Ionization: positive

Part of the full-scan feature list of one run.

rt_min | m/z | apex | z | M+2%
1.91 | 107.049 | 2.9e3 | - | -
1.92 | 251.045 | 7.3e3 | - | -
1.92 | 351.999 | 4.4e3 | - | -
1.92 | 288.145 | 3.7e3 | - | -
1.92 | 377.052 | 2.9e3 | 1 | -
1.92 | 667.080 | 5.6e3 | 1 | -
1.92 | 573.141 | 5.6e3 | 1 | -
1.92 | 281.113 | 5.4e3 | - | -
1.92 | 174.016 | 3.3e3 | - | -
1.92 | 488.282 | 3.3e3 | - | -
1.93 | 629.135 | 8.8e3 | 1 | -
1.93 | 454.255 | 4.3e3 | - | -
1.94 | 367.151 | 2.4e4 | 1 | -
1.94 | 336.070 | 1.5e4 | - | -
1.94 | 244.155 | 8.7e3 | - | -
1.94 | 617.204 | 3.1e3 | - | -
1.94 | 385.340 | 3.0e3 | - | -
1.96 | 220.026 | 8.1e3 | - | -
1.96 | 236.073 | 6.7e3 | - | -
1.96 | 216.197 | 1.0e4 | - | -
1.96 | 274.965 | 4.1e3 | - | -
1.96 | 401.213 | 3.7e3 | 1 | -
1.97 | 240.102 | 8.2e3 | - | -
1.97 | 216.194 | 8.0e3 | - | -
1.97 | 412.249 | 8.0e3 | 2 | -
1.97 | 480.256 | 5.5e3 | - | -
1.97 | 404.083 | 2.2e4 | 2 | -
1.97 | 136.062 | 1.9e4 | - | -
1.97 | 488.236 | 1.1e4 | 1 | -
1.97 | 442.030 | 9.2e3 | 2 | -
1.97 | 415.069 | 6.0e3 | 2 | -
1.97 | 807.157 | 5.4e3 | 1 | -
1.97 | 295.024 | 4.3e3 | 3 | -
1.97 | 434.043 | 4.1e3 | 2 | -
1.97 | 348.069 | 3.4e3 | - | -
1.97 | 845.105 | 3.2e3 | 1 | -
1.97 | 346.962 | 3.2e3 | - | -
1.98 | 292.118 | 1.5e4 | 1 | -
1.98 | 350.122 | 1.2e4 | 1 | -
1.98 | 264.125 | 9.7e3 | - | -
1.98 | 305.086 | 8.6e3 | 1 | -
1.98 | 412.093 | 6.3e3 | 1 | -
1.98 | 183.547 | 5.7e3 | - | -
1.98 | 429.081 | 5.4e3 | - | -
1.98 | 475.288 | 5.1e3 | - | -
1.98 | 366.087 | 4.0e3 | - | -
1.98 | 204.043 | 3.8e3 | - | -
1.98 | 339.687 | 3.1e3 | 2 | -
1.99 | 265.080 | 2.0e4 | 1 | -
1.99 | 271.077 | 1.6e4 | 1 | 5
1.99 | 328.696 | 1.2e4 | 1 | -
1.99 | 497.266 | 7.7e3 | - | -
1.99 | 377.142 | 7.6e3 | - | -
2.00 | 315.264 | 3.0e3 | - | -
2.01 | 232.154 | 5.7e3 | - | -
2.01 | 274.965 | 4.3e3 | - | -
2.01 | 322.214 | 4.3e3 | - | -
2.01 | 274.968 | 4.3e3 | - | -
2.01 | 195.961 | 3.3e3 | - | -
2.02 | 88.953 | 2.0e4 | - | -
2.02 | 198.940 | 1.4e4 | - | -
2.02 | 350.834 | 8.1e3 | - | -
2.02 | 77.039 | 7.9e3 | - | -
2.02 | 88.023 | 7.4e3 | - | -
2.02 | 231.910 | 7.1e3 | - | -
2.02 | 100.112 | 6.1e3 | - | -
2.02 | 297.923 | 5.6e3 | - | -
2.02 | 282.137 | 3.4e3 | - | -
2.02 | 86.097 | 3.0e3 | - | -
2.02 | 236.073 | 6.2e3 | - | -
2.02 | 182.985 | 4.2e3 | - | -
2.02 | 218.977 | 3.1e3 | - | -
2.03 | 220.023 | 7.8e3 | - | -
2.04 | 219.135 | 4.6e3 | - | -
2.04 | 268.026 | 4.6e3 | - | -
2.04 | 370.731 | 4.2e3 | 2 | -
2.04 | 381.720 | 3.5e3 | 2 | -
2.04 | 291.524 | 1.0e4 | 3 | -
2.04 | 436.782 | 7.0e3 | 2 | -
2.04 | 315.676 | 6.4e3 | 2 | -
2.04 | 469.754 | 4.3e3 | 2 | -
2.04 | 427.225 | 3.8e3 | 2 | -
2.04 | 282.903 | 3.2e3 | 1 | -
2.05 | 398.215 | 5.3e3 | 2 | -
2.05 | 298.129 | 1.3e4 | 1 | -
2.05 | 265.813 | 4.8e3 | 3 | -
2.05 | 258.130 | 4.3e3 | - | -
2.06 | 280.119 | 2.3e4 | - | -
2.06 | 137.046 | 1.4e4 | - | -
2.06 | 247.128 | 1.2e4 | - | -
2.06 | 390.212 | 4.6e3 | 1 | -
2.06 | 289.035 | 4.3e3 | - | -
2.06 | 201.124 | 3.8e3 | - | -
2.06 | 251.078 | 3.0e3 | - | -
2.07 | 279.092 | 7.1e3 | - | -
2.07 | 230.889 | 3.4e3 | - | -
2.08 | 295.129 | 1.8e4 | 1 | -
2.08 | 264.055 | 9.2e3 | - | -
2.08 | 220.023 | 7.7e3 | - | -
2.08 | 276.177 | 3.4e3 | - | -
2.08 | 204.045 | 3.4e3 | 1 | -
2.08 | 139.018 | 1.5e4 | - | -
2.08 | 134.116 | 8.5e3 | - | -
2.09 | 272.936 | 6.6e3 | - | -
2.09 | 154.990 | 7.9e3 | - | -
2.09 | 353.180 | 3.4e3 | - | -
2.10 | 302.195 | 9.4e3 | - | -
2.10 | 382.528 | 7.6e3 | - | -
2.10 | 321.532 | 5.6e3 | 3 | -
2.10 | 342.163 | 3.4e3 | - | -
2.11 | 363.557 | 1.7e4 | 2 | -
2.11 | 688.153 | 9.5e3 | 1 | -
2.11 | 234.078 | 9.3e3 | - | -
2.11 | 344.582 | 7.2e3 | 2 | -
2.11 | 383.028 | 6.7e3 | - | -
2.11 | 726.100 | 5.3e3 | 1 | -
2.11 | 331.135 | 4.9e3 | - | -
2.11 | 324.153 | 3.9e3 | - | -
2.11 | 181.070 | 3.9e3 | - | -
2.11 | 391.533 | 3.3e3 | 2 | -
2.11 | 355.567 | 3.0e3 | 1 | -
2.11 | 242.100 | 1.8e4 | - | -
2.11 | 317.101 | 5.7e3 | - | -
2.11 | 299.091 | 4.9e3 | - | -
2.11 | 150.050 | 4.0e3 | - | -
2.11 | 138.541 | 3.9e3 | - | -
2.11 | 203.138 | 3.9e3 | - | -
2.11 | 129.536 | 3.1e3 | - | -
2.12 | 409.209 | 6.2e3 | 1 | -
2.12 | 244.238 | 5.8e3 | - | -
2.12 | 195.960 | 3.0e3 | - | -
2.12 | 359.104 | 3.3e3 | - | -
2.13 | 298.042 | 4.1e3 | - | -
2.14 | 189.123 | 4.8e3 | - | -
2.14 | 188.058 | 3.7e3 | - | -
2.14 | 281.151 | 3.6e3 | - | -
2.14 | 485.058 | 3.6e3 | - | -
2.14 | 334.112 | 3.5e3 | - | -
2.14 | 250.080 | 3.3e3 | - | -
2.14 | 422.249 | 3.0e3 | - | -
2.15 | 331.151 | 8.6e3 | 1 | -
2.15 | 406.094 | 6.6e3 | 1 | -
2.15 | 468.068 | 6.4e3 | - | -
2.15 | 422.065 | 5.8e3 | - | -
2.15 | 313.142 | 5.1e3 | - | -
2.15 | 459.188 | 3.2e3 | - | -
2.15 | 180.087 | 5.7e3 | - | -
2.16 | 285.076 | 4.4e3 | - | -
2.16 | 258.133 | 3.8e3 | - | -
2.16 | 132.102 | 3.6e3 | - | -
2.16 | 201.123 | 1.5e4 | 1 | -
2.16 | 229.118 | 1.1e4 | - | -
2.16 | 269.109 | 5.1e3 | - | -
2.16 | 344.115 | 4.5e3 | - | -
2.16 | 212.090 | 4.0e3 | - | -
2.17 | 120.080 | 2.3e4 | 1 | -
2.17 | 431.212 | 5.5e3 | - | -
2.17 | 231.907 | 4.6e3 | - | -
2.17 | 325.102 | 4.2e3 | - | -
2.17 | 258.130 | 3.7e3 | - | -
2.18 | 272.933 | 6.4e3 | - | -
2.19 | 185.022 | 1.4e4 | - | -
2.19 | 243.133 | 5.4e3 | - | -
2.19 | 282.907 | 3.4e3 | - | -
2.19 | 408.883 | 9.0e3 | 3 | -
2.19 | 361.171 | 5.6e3 | - | -
2.19 | 326.169 | 4.1e3 | - | -
2.19 | 241.999 | 3.1e3 | 1 | 24
2.20 | 207.110 | 8.1e3 | 1 | -
2.20 | 410.724 | 5.4e3 | 2 | -
2.20 | 236.989 | 3.0e3 | - | -
2.20 | 302.160 | 8.1e3 | - | -
2.20 | 306.144 | 7.2e3 | - | -
2.20 | 201.044 | 6.1e3 | - | -
2.20 | 378.210 | 4.4e3 | 2 | -
2.20 | 271.916 | 4.0e3 | - | -
2.20 | 289.118 | 3.2e3 | - | -
2.21 | 251.175 | 6.3e3 | - | -
2.21 | 220.026 | 6.2e3 | - | -
2.21 | 257.979 | 1.2e4 | - | -
2.21 | 291.115 | 5.1e3 | 2 | -
2.21 | 340.186 | 3.8e3 | - | -
2.21 | 424.729 | 3.8e3 | 2 | -
2.21 | 424.980 | 3.6e3 | - | -
2.21 | 339.984 | 3.6e3 | - | -
2.22 | 543.278 | 1.4e4 | 1 | -
2.22 | 200.604 | 7.9e3 | - | -
2.22 | 400.198 | 7.4e3 | - | -
2.22 | 385.161 | 3.4e3 | - | -
2.22 | 429.242 | 2.1e4 | 3 | -
2.22 | 334.162 | 1.9e4 | 1 | -
2.22 | 446.247 | 9.4e3 | - | -
2.22 | 253.131 | 6.7e3 | - | -
2.22 | 643.359 | 4.4e3 | 2 | -
2.22 | 446.738 | 3.7e3 | - | -
2.22 | 441.891 | 3.1e3 | 3 | -
2.22 | 316.642 | 3.1e3 | - | -
2.23 | 593.328 | 1.2e4 | 1 | -
2.23 | 316.143 | 8.2e3 | 2 | -
2.23 | 279.096 | 6.7e3 | - | -
2.23 | 217.101 | 4.7e3 | - | -
2.23 | 517.260 | 1.7e4 | 1 | -
2.23 | 729.412 | 1.3e4 | 1 | 9
2.23 | 472.757 | 1.1e4 | 2 | -
2.23 | 299.172 | 7.1e3 | 2 | -
2.23 | 630.347 | 5.9e3 | - | -
2.23 | 274.968 | 4.2e3 | - | -
2.23 | 356.206 | 3.8e3 | - | -
2.23 | 376.196 | 3.1e3 | 2 | -
2.24 | 384.184 | 1.7e4 | 2 | -
2.24 | 220.023 | 6.0e3 | - | -
2.24 | 256.459 | 5.0e3 | - | -
2.24 | 463.755 | 4.6e3 | 2 | -
2.24 | 464.005 | 4.2e3 | 2 | -
2.24 | 282.903 | 3.4e3 | - | -
2.24 | 485.357 | 1.1e4 | 1 | -
2.26 | 420.259 | 6.1e3 | 1 | -
2.26 | 586.336 | 1.0e4 | 2 | -
2.26 | 296.158 | 8.1e3 | - | -
2.26 | 445.242 | 3.5e3 | 3 | -
2.26 | 480.261 | 3.3e3 | 2 | -
2.27 | 403.877 | 3.3e3 | 3 | -
2.27 | 270.191 | 6.3e3 | - | -
2.28 | 229.155 | 1.7e4 | - | -
2.28 | 272.936 | 8.0e3 | - | -
2.28 | 279.092 | 6.8e3 | - | -
2.28 | 304.177 | 3.6e3 | 1 | -
2.28 | 145.003 | 3.5e3 | - | -
2.28 | 367.151 | 1.5e4 | 1 | 7
2.28 | 349.138 | 1.0e4 | - | -
2.28 | 231.910 | 4.9e3 | - | -
2.28 | 181.071 | 4.6e3 | - | -
2.29 | 257.975 | 1.2e4 | - | -
2.29 | 290.170 | 3.2e3 | - | -
2.30 | 142.976 | 1.7e4 | - | -
2.30 | 239.149 | 8.3e3 | - | -
2.30 | 202.013 | 7.7e3 | - | -
2.30 | 340.684 | 6.8e3 | 2 | -
2.30 | 446.261 | 4.2e3 | - | -
2.30 | 359.877 | 3.3e3 | 3 | -
2.30 | 136.062 | 1.5e4 | 1 | -
2.30 | 392.956 | 8.1e3 | - | -
2.30 | 118.122 | 7.2e3 | - | -
2.30 | 523.272 | 5.3e3 | 3 | -
2.30 | 360.018 | 4.5e3 | 1 | 51
2.30 | 314.566 | 4.4e3 | - | -
2.30 | 353.218 | 4.1e3 | - | -
2.30 | 218.974 | 3.0e3 | - | -
2.31 | 345.151 | 1.0e4 | - | -
2.31 | 392.705 | 1.0e4 | 2 | -
2.31 | 320.079 | 5.2e3 | - | -
2.31 | 314.366 | 5.0e3 | - | -
2.31 | 347.192 | 3.1e3 | - | -
2.31 | 494.007 | 5.4e3 | 2 | -
2.31 | 494.259 | 5.4e3 | - | -
2.31 | 330.202 | 5.3e3 | - | -
2.31 | 231.907 | 5.1e3 | - | -
2.31 | 347.691 | 3.5e3 | - | -
2.31 | 236.992 | 3.2e3 | - | -
2.32 | 483.260 | 4.6e3 | 3 | -
2.33 | 442.231 | 5.0e3 | 2 | -
2.33 | 334.139 | 4.4e3 | - | -
2.33 | 275.111 | 4.3e3 | - | -
2.33 | 629.362 | 3.4e3 | 1 | -
2.33 | 456.229 | 3.1e3 | - | -
2.33 | 295.159 | 3.0e3 | 3 | -
2.33 | 348.176 | 1.6e4 | - | -
2.33 | 243.184 | 1.5e4 | 2 | -
2.33 | 346.222 | 6.3e3 | - | -
2.33 | 217.080 | 3.3e3 | - | -
2.33 | 434.245 | 3.2e3 | 2 | -
2.34 | 229.155 | 1.1e4 | - | -
2.34 | 648.004 | 5.3e3 | 3 | -
2.34 | 223.109 | 4.2e3 | - | -
2.34 | 845.509 | 3.5e3 | 1 | -
2.34 | 117.058 | 2.1e4 | - | -
2.34 | 132.081 | 2.1e4 | 1 | -
2.34 | 227.081 | 1.9e4 | - | -
2.34 | 115.054 | 1.8e4 | - | -
2.34 | 130.064 | 1.5e4 | 1 | -
2.34 | 142.065 | 1.3e4 | - | -
2.34 | 243.044 | 1.2e4 | - | -
2.34 | 306.039 | 1.1e4 | 1 | -
2.34 | 373.000 | 1.1e4 | 1 | -
2.34 | 447.132 | 1.0e4 | 1 | -
2.34 | 145.084 | 9.1e3 | - | -
2.34 | 302.081 | 8.7e3 | - | -
2.34 | 310.191 | 7.5e3 | 3 | -
2.34 | 160.076 | 5.9e3 | - | -
2.34 | 548.936 | 5.2e3 | 3 | -
2.34 | 273.071 | 4.9e3 | - | -
2.34 | 341.011 | 4.6e3 | - | -
2.34 | 290.058 | 4.6e3 | - | -
2.34 | 411.955 | 3.9e3 | - | -
2.34 | 193.521 | 3.9e3 | - | -
2.34 | 464.782 | 3.6e3 | 2 | -
2.34 | 311.031 | 3.6e3 | - | -
2.34 | 91.055 | 3.1e3 | - | -
2.34 | 400.197 | 2.9e3 | - | -
2.35 | 261.143 | 4.5e3 | - | -
2.35 | 391.013 | 3.5e3 | - | -
2.35 | 414.907 | 1.6e4 | 3 | -
2.35 | 621.857 | 4.0e3 | 1 | -
2.35 | 415.574 | 3.8e3 | - | -
2.36 | 318.166 | 4.5e3 | - | -
2.37 | 325.520 | 6.6e3 | 3 | -
2.37 | 487.774 | 4.8e3 | 2 | -
2.37 | 520.748 | 3.7e3 | 2 | -
2.37 | 234.078 | 7.5e3 | - | -
2.38 | 734.300 | 1.2e4 | 1 | 9
2.38 | 257.979 | 1.1e4 | - | -
2.38 | 386.627 | 1.0e4 | 2 | -
2.38 | 274.965 | 3.6e3 | - | -
2.38 | 126.991 | 3.5e3 | - | -
2.38 | 633.333 | 1.2e4 | 3 | -
2.38 | 220.023 | 6.2e3 | - | -
2.38 | 658.834 | 4.2e3 | 2 | -
2.38 | 373.207 | 3.7e3 | 2 | -
2.38 | 484.989 | 3.6e3 | - | -
2.38 | 476.006 | 3.0e3 | - | -
2.39 | 475.504 | 1.4e4 | - | -
2.39 | 475.252 | 1.2e4 | 2 | -
2.39 | 114.091 | 1.1e4 | - | -
2.39 | 658.840 | 4.1e3 | 2 | -
2.39 | 484.739 | 4.0e3 | 2 | -
2.39 | 432.252 | 3.6e3 | 3 | -
2.39 | 593.328 | 3.4e3 | - | -
2.39 | 645.982 | 3.0e3 | 3 | -
2.39 | 538.542 | 2.0e4 | - | -
2.39 | 431.036 | 1.7e4 | - | -
2.39 | 538.290 | 1.6e4 | 2 | -
2.39 | 800.931 | 1.4e4 | 2 | -
2.39 | 430.834 | 1.4e4 | - | -
2.39 | 337.202 | 1.1e4 | 1 | -
2.39 | 431.236 | 1.1e4 | - | -
2.39 | 410.708 | 7.3e3 | - | -
2.39 | 717.384 | 6.3e3 | 3 | -
2.39 | 431.436 | 5.6e3 | - | -
2.39 | 539.044 | 5.5e3 | - | -
2.39 | 548.028 | 5.3e3 | 2 | -
2.39 | 480.938 | 4.8e3 | - | -
2.39 | 547.776 | 4.8e3 | 2 | -
2.39 | 396.967 | 4.7e3 | - | -
2.39 | 457.247 | 4.2e3 | 3 | -
2.39 | 588.305 | 4.0e3 | 3 | -
2.39 | 528.616 | 4.0e3 | 3 | -
2.39 | 145.001 | 3.6e3 | - | -
2.39 | 314.163 | 3.2e3 | - | -
2.39 | 554.265 | 3.0e3 | 3 | -
2.39 | 424.899 | 3.0e3 | 3 | -
2.40 | 546.940 | 1.8e4 | 3 | -
2.40 | 490.273 | 1.2e4 | 3 | -
2.40 | 410.456 | 8.6e3 | 2 | -
2.40 | 401.722 | 7.2e3 | - | -
2.40 | 532.779 | 6.7e3 | - | -
2.40 | 396.713 | 6.2e3 | 2 | -
2.40 | 532.528 | 5.9e3 | 2 | -
2.40 | 559.588 | 5.3e3 | 3 | -
2.40 | 541.613 | 4.7e3 | 3 | -
2.40 | 819.904 | 4.5e3 | 2 | -
2.40 | 542.275 | 3.6e3 | - | -
2.40 | 709.701 | 3.4e3 | 3 | -
2.40 | 437.260 | 4.1e3 | 2 | -
2.40 | 348.069 | 3.6e3 | - | -
2.40 | 310.199 | 3.1e3 | - | -
2.41 | 145.004 | 3.4e3 | - | -
2.42 | 261.143 | 1.5e4 | - | -
2.42 | 412.559 | 7.3e3 | 2 | -
2.42 | 450.849 | 5.4e3 | - | -
2.42 | 563.311 | 4.3e3 | - | -
2.42 | 346.223 | 3.8e3 | - | -
2.42 | 439.100 | 3.5e3 | 1 | -
2.42 | 201.102 | 3.5e3 | - | -
2.42 | 122.096 | 3.4e3 | - | -
2.42 | 451.048 | 3.4e3 | - | -
2.42 | 563.557 | 3.1e3 | - | -
2.42 | 450.647 | 4.0e3 | - | -
2.42 | 518.192 | 3.8e3 | 1 | -
2.43 | 390.185 | 3.2e3 | - | -
2.43 | 70.012 | 6.0e3 | - | -
2.43 | 470.783 | 5.0e3 | 2 | -
2.43 | 499.226 | 3.4e3 | 2 | -
2.44 | 283.175 | 1.5e4 | 1 | -
2.44 | 505.278 | 1.5e4 | 3 | -
2.44 | 572.289 | 9.1e3 | 3 | -
2.44 | 231.169 | 7.2e3 | - | -
2.44 | 429.467 | 6.7e3 | 2 | -
2.44 | 429.720 | 5.8e3 | - | -
2.44 | 379.212 | 4.0e3 | 2 | -
2.44 | 379.462 | 3.5e3 | - | -
2.44 | 420.538 | 3.6e3 | - | -
2.45 | 343.192 | 1.0e4 | 3 | -
2.45 | 496.275 | 6.0e3 | 3 | -
2.45 | 372.461 | 4.4e3 | - | -
2.45 | 372.710 | 3.9e3 | - | -
2.46 | 220.132 | 1.3e4 | 1 | -
2.46 | 316.212 | 1.2e4 | - | -
2.46 | 272.936 | 8.2e3 | - | -
2.46 | 514.282 | 4.2e3 | 2 | -
2.46 | 274.968 | 4.0e3 | - | -
